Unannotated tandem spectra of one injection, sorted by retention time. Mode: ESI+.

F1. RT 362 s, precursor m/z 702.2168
184.8866:21 206.8921:21 224.0709:24 281.0528:40 297.0847:37 299.0613:23 341.0269:23 355.0643:46 356.0798:35 357.0731:46 359.0258:35 361.0248:25 371.1014:100 372.1109:34 373.0977:48 430.0989:23 445.1181:45 559.5098:26

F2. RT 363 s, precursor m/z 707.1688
168.0530:3 214.1490:3 223.0641:3 298.0862:3 358.0732:5 372.1032:4 373.1091:6 375.0734:3 391.1244:3 431.0961:4 448.1137:4 551.7296:3 586.1472:3 611.6920:3 626.5981:3 630.3845:3 705.4744:3 707.1714:100

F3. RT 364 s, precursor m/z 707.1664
90.9761:5 152.0644:6 200.0619:6 240.8864:5 243.1597:4 316.1010:4 357.0702:5 372.1023:6 373.0820:4 422.2434:4 429.0964:5 434.0750:5 447.1113:13 542.3217:5 547.6353:5 669.1910:6 705.4583:4 707.1664:100

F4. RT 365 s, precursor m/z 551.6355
80.9482:16 191.9077:14 281.2869:24 282.2827:39 283.2827:15 287.8857:14 297.2566:23 304.8332:26 308.1962:16 325.1608:15 384.7463:13 385.3354:14 392.7973:17 411.3057:13 489.3862:14 517.4485:24 518.9655:28 551.6369:100

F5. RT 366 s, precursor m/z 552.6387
115.0703:12 133.0830:10 189.0563:13 224.1442:13 239.2365:11 255.1938:9 282.2828:8 295.2722:9 296.2567:8 306.8963:9 342.7787:10 384.7607:11 404.7476:11 463.2357:10 499.4674:9 517.4705:13 549.3770:10 550.6288:100

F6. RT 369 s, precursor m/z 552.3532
184.8900:6 217.0452:6 251.1370:4 255.0882:4 285.1281:8 296.2589:5 296.2904:4 299.3033:4 342.7747:7 358.2822:6 365.9728:5 405.1104:5 456.3282:5 505.4868:5 511.3306:6 550.3115:4 550.5489:6 550.6295:100

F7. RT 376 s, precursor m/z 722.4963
190.9045:3 235.0991:4 340.8403:3 430.4892:3 495.2624:11 495.2949:5 551.3190:7 552.3349:4 559.2794:3 562.8610:3 607.3904:16 661.7222:4 663.4552:13 664.4398:6 676.2652:3 685.3472:3 685.4327:100 686.4385:31

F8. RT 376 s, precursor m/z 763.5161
101.0709:100 102.0792:14 150.9353:11 157.1234:10 180.8732:13 216.9144:8 223.0984:8 247.1312:7 255.1225:8 290.8453:11 319.2261:7 361.2726:9 457.2248:10 461.3982:8 477.2113:11 622.4606:9 664.4597:8 747.5402:8

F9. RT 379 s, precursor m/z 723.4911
439.2018:3 607.3867:4 663.4515:11 664.4579:6 685.4376:100 686.4420:28 687.4368:4

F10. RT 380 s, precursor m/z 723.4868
552.3256:4 607.3936:11 663.4586:15 664.4540:5 665.4673:4 685.4373:100 685.5631:4 686.4404:36 687.4361:5

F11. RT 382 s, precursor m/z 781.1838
184.0745:8 190.9051:8 207.0626:13 223.0628:8 281.0562:7 286.0165:8 340.7858:7 343.0094:8 355.0822:13 372.1266:8 373.1082:10 400.7167:8 412.9855:9 417.0424:7 445.1606:9 742.1473:8 779.5541:8 781.1846:100

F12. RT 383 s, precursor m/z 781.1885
94.0021:4 184.0658:4 223.0679:4 266.0263:5 282.9715:4 299.0614:5 346.7961:4 357.0727:7 371.1114:12 374.1024:6 430.0922:10 447.1185:5 505.6738:4 507.1135:5 647.5846:4 741.6104:4 778.0060:4 781.1920:100

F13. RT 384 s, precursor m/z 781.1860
123.0947:4 124.0892:4 156.9639:5 201.0291:5 283.1130:4 285.0757:4 355.0714:8 356.0681:4 357.0737:5 361.0281:4 365.1696:4 371.1090:10 372.1021:4 373.0932:4 401.2419:4 432.0818:4 505.1043:6 781.1877:100

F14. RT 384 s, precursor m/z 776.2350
147.0657:24 190.8985:27 191.9063:22 207.0961:24 215.0697:27 281.0517:29 297.0863:42 299.0657:34 341.0114:33 355.0714:94 357.0729:37 371.1089:100 372.0885:30 373.0971:41 429.0793:29 445.1237:61 522.4355:23 776.2341:23

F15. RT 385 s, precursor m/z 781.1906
123.0918:7 127.1497:7 218.9272:7 221.0877:5 225.0476:6 275.0441:5 309.2167:6 355.0652:5 356.0664:7 387.6842:5 400.7228:6 453.1836:5 504.1015:6 643.3134:5 663.4189:5 777.7932:5 778.0382:5 781.1887:100

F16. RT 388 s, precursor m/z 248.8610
80.9467:22 82.9444:8 124.0042:4 124.0863:100 125.0911:13 148.0888:9 162.0104:7 165.1088:6 180.8535:4 183.9846:7 188.9697:6 190.1195:6 219.8909:5 247.1659:17 247.2833:4

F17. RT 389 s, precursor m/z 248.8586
80.9476:42 82.9453:5 90.9753:14 107.9654:6 124.0882:100 125.0901:30 126.0400:4 166.1132:6 206.1438:8 208.9601:7 241.8877:7 247.1670:18 247.2471:8

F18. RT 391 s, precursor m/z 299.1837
133.9816:100

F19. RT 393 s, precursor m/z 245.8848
80.9479:5 83.0593:6 107.0593:4 107.9628:4 124.0276:7 124.0869:100 148.0839:4 165.1124:10 174.1061:5 189.1169:12 192.8750:5 196.8654:5 206.1407:8 207.1415:5 231.8681:4

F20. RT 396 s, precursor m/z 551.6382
107.9705:64 158.9630:100 175.0095:60 181.0534:74 190.8581:50 190.9096:80 213.0139:64 218.9302:88 223.9016:64 246.7799:52 268.2975:80 283.8444:74 284.8127:82 286.8203:62 298.3535:66 365.1576:70 406.4850:98 512.9440:80

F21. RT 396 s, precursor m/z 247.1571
80.9502:5 118.9648:4 124.0878:100 125.0882:14

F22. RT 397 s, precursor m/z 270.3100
80.9467:49 184.8873:35 186.2207:100 186.9408:57 193.9974:49 213.9865:33 232.9622:52 251.1653:41

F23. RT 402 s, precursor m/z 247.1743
80.9458:3 124.0883:100 125.0890:10 165.1160:4 206.1409:13 235.8955:3

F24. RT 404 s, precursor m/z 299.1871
80.9473:10 88.0754:9 125.0900:8 147.9965:9 184.8903:16 282.2723:11 299.1846:100

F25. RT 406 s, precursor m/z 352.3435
76.0147:13 97.1004:11 133.1052:8 168.9612:11 173.1372:13 198.8635:11 217.1966:8 243.0710:11 284.8137:9 309.2901:9 310.0023:14 311.3167:9 328.0031:7 329.3235:100 330.3287:62 350.1986:8 350.2592:15 352.3443:14

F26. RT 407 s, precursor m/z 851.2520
223.0637:16 225.0542:16 281.0517:20 341.0170:20 355.0681:65 356.0721:56 357.0654:31 359.0299:16 371.1034:100 372.1044:35 373.0995:42 374.0915:23 429.0879:20 445.1243:25 446.1198:33 447.1237:14 505.1034:15 654.6538:16

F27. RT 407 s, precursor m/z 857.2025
147.0673:9 225.0545:14 227.9555:8 231.0568:7 285.8045:6 346.7713:6 355.0706:9 374.0926:13 432.0816:10 450.7661:7 491.1790:6 617.7893:6 656.9781:6 854.2280:7 854.5065:7 855.1415:8 855.2079:100 857.2125:43

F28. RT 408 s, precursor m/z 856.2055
151.0431:10 156.9598:16 158.9693:12 226.9483:10 302.0528:15 307.8285:10 330.8471:10 341.0245:11 355.0779:12 357.0750:19 372.1053:12 400.7333:13 431.0862:11 446.1340:14 447.1114:14 499.1175:10 665.8538:12 856.2063:100

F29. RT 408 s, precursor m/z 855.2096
167.0511:11 190.9034:15 244.9787:11 245.9371:10 285.0204:10 352.8908:10 356.0682:12 371.0167:11 371.0984:12 374.1089:11 410.8046:9 429.0859:16 431.0983:10 518.7242:11 595.7099:12 641.1446:11 852.2770:10 855.2043:100

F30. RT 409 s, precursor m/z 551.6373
80.9522:11 124.0848:8 125.0999:7 158.9615:10 181.0712:6 213.9819:9 216.9187:12 224.8862:8 271.9276:8 290.8730:7 312.2948:8 338.2099:9 380.9967:6 425.4274:8 472.6562:8 477.1755:6 548.4623:7 551.6364:100

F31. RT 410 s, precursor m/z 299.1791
82.9423:71 90.9779:89 184.8891:100 232.0266:44 239.1165:71 261.0166:84 271.1265:58 279.2199:67 296.7515:44 296.9933:49

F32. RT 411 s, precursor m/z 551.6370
80.9476:15 96.9205:8 140.0681:8 172.9939:12 180.8611:8 208.8951:9 208.9157:7 216.9351:9 218.8489:8 261.2246:10 301.0976:10 313.3222:11 382.7382:11 485.0741:8 521.3009:9 549.2827:8 549.6146:8 551.6321:100

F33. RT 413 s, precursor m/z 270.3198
82.9432:87 154.0172:100 214.1805:87

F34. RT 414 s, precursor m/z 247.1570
80.9487:16 118.9649:4 121.0377:4 124.0870:100 125.0874:14 166.1152:4 206.1341:7 207.1422:4

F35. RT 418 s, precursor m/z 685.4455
165.9270:5 208.9102:6 216.9283:5 251.1284:7 282.9256:6 284.7993:8 318.9933:7 337.0639:7 380.7683:8 452.8398:8 475.0232:6 516.9211:8 556.1376:5 652.0263:5 682.5939:5 683.6345:8 683.7331:5 685.4385:100

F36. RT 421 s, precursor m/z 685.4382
80.9499:5 165.9228:3 216.1014:3 226.9539:3 244.1000:3 278.9152:4 287.1150:3 334.2592:3 345.7452:3 355.8189:4 410.7592:3 514.9949:4 522.9342:4 552.1953:4 589.3030:4 616.1883:3 682.3997:6 685.4334:100

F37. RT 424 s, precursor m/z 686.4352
132.9882:7 190.8999:8 216.9244:9 218.9322:11 226.9502:21 242.8501:9 300.9940:7 369.8185:8 382.6870:8 444.8617:7 454.9492:8 458.6952:8 522.3463:8 541.9598:8 627.3465:8 651.2510:8 683.4696:7 686.4313:100

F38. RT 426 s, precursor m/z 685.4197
129.9845:49 240.0234:54 283.2639:54 284.9132:46 311.0040:81 350.8151:61 352.7709:49 352.8979:100 353.2687:54 356.9150:75 420.7239:54 513.4307:56 527.8828:56 587.8961:47 647.7192:70 649.5081:53 681.2485:47 682.9858:77

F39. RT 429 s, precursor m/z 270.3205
135.0025:79 187.1170:98 200.1435:63 261.9710:100

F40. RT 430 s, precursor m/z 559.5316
80.9479:33 127.0564:27 135.1161:29 158.9632:100 175.0363:46 223.8806:61 254.9904:28 255.2120:36 256.0587:39 295.8868:29 323.1535:26 325.1592:33 342.7756:45 391.9137:38 394.1596:31 513.9731:32 557.0477:28 557.4370:62

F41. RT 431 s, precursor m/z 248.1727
80.9479:13 123.0419:5 124.0874:100 125.0855:5 165.1161:5 189.1100:5 206.1414:7 230.1454:4

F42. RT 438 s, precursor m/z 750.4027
156.9980:10 188.9789:12 198.8659:11 216.9266:17 237.1184:10 257.9425:12 312.9887:11 344.8755:16 416.7709:10 419.2036:11 495.2492:10 693.3411:20 709.3189:15 709.3799:100 710.3831:42 711.3812:18 712.3855:30 748.5344:13

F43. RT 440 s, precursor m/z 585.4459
184.8933:10 191.0360:10 211.1174:12 250.9011:12 257.0406:10 265.8880:14 270.8769:11 274.8852:15 293.1056:10 333.2302:11 333.8093:11 335.1017:11 346.9510:14 362.1766:10 452.8962:13 583.3134:15 583.5069:11 585.4474:100

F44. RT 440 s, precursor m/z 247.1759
90.9767:4 107.0619:3 124.0875:100 125.0878:19 148.0834:4 163.9672:3 165.1090:4 189.1138:3 222.8677:3

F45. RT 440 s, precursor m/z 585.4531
82.9444:7 123.0409:6 132.9705:5 190.8852:5 198.8586:5 208.8918:7 224.1079:6 226.9575:9 248.8574:7 250.8571:13 299.1406:6 342.7972:6 345.3409:9 398.0755:7 406.8583:7 446.9035:5 583.5159:12 585.4492:100

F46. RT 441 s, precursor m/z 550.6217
90.9771:4 96.9178:6 151.0009:7 184.8849:4 200.8578:5 210.9171:6 216.9284:8 236.0355:4 242.8486:5 298.3445:22 348.8923:5 380.0028:4 382.9844:5 414.9389:4 423.9781:4 468.9900:6 547.3741:8 550.6284:100

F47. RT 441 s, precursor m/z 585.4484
80.9489:10 159.1071:6 184.8900:10 216.9217:9 263.8763:6 278.8944:6 329.2373:6 334.8628:7 378.9802:6 405.9445:6 411.8987:6 453.1586:6 460.6805:6 503.9324:7 519.2830:8 529.3870:6 569.0171:6 585.4470:100

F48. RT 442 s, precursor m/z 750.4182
90.9743:7 226.9562:9 265.2016:8 317.0505:7 337.1279:7 347.1775:6 373.8444:6 487.1797:7 503.2350:6 520.0710:7 573.2469:7 620.8799:6 693.3506:15 694.3540:14 709.3809:100 710.3760:32 711.3882:65 712.3793:21

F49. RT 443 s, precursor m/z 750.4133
219.0920:6 226.9547:5 271.0847:6 298.9665:6 299.0309:5 331.1583:7 473.1547:7 487.1923:6 515.9337:6 521.2306:5 614.3242:6 693.3490:15 694.3363:7 695.3522:7 709.3856:100 710.3940:31 711.3861:67 712.3848:28

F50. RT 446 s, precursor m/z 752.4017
219.0891:8 271.0740:5 331.1491:10 403.1648:5 449.1543:7 468.8118:5 617.7689:5 693.3519:6 694.3557:8 695.3533:6 696.3389:13 699.6646:5 709.3240:13 709.3801:100 710.3812:19 711.3835:43 712.3933:13 713.3849:7

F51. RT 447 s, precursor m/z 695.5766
80.9477:12 95.0866:11 200.9534:18 216.9276:18 221.1069:12 226.9532:21 233.0376:13 242.8463:11 261.1704:11 262.9268:11 301.0775:11 352.8897:13 354.8929:19 392.9335:11 420.8876:11 490.8706:15 666.3260:15 695.5822:100

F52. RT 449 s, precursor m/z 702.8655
156.0096:13 158.9639:23 159.9724:11 225.1215:10 226.9513:100 291.9021:21 320.9356:9 352.9124:12 353.9765:10 359.8930:14 362.9236:44 384.9633:12 430.9196:57 431.9185:19 497.9564:9 498.8427:11 498.9087:25 660.0291:12

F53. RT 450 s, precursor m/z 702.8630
90.9749:19 158.9619:19 216.9324:10 226.9539:100 362.8827:9 362.9227:12 392.8422:8 416.8720:15 430.9166:41 432.8549:9 470.2989:11 498.8068:8 500.8019:8 525.8028:7 633.7281:10 691.3865:11 699.4937:10 700.5094:9

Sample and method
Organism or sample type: Homo sapiens
Mass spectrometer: maXis
Preparation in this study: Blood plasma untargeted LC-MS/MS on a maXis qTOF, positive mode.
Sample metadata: material: blood plasma; time: 000 min after dosing; clinical group: after antibiotics; treatment: probe drugs (omeprazole, dextromethorphan, caffeine, midazolam); method: LC-MS/MS positive mode maXis
Dataset: INN - Drug Metabolism Blood
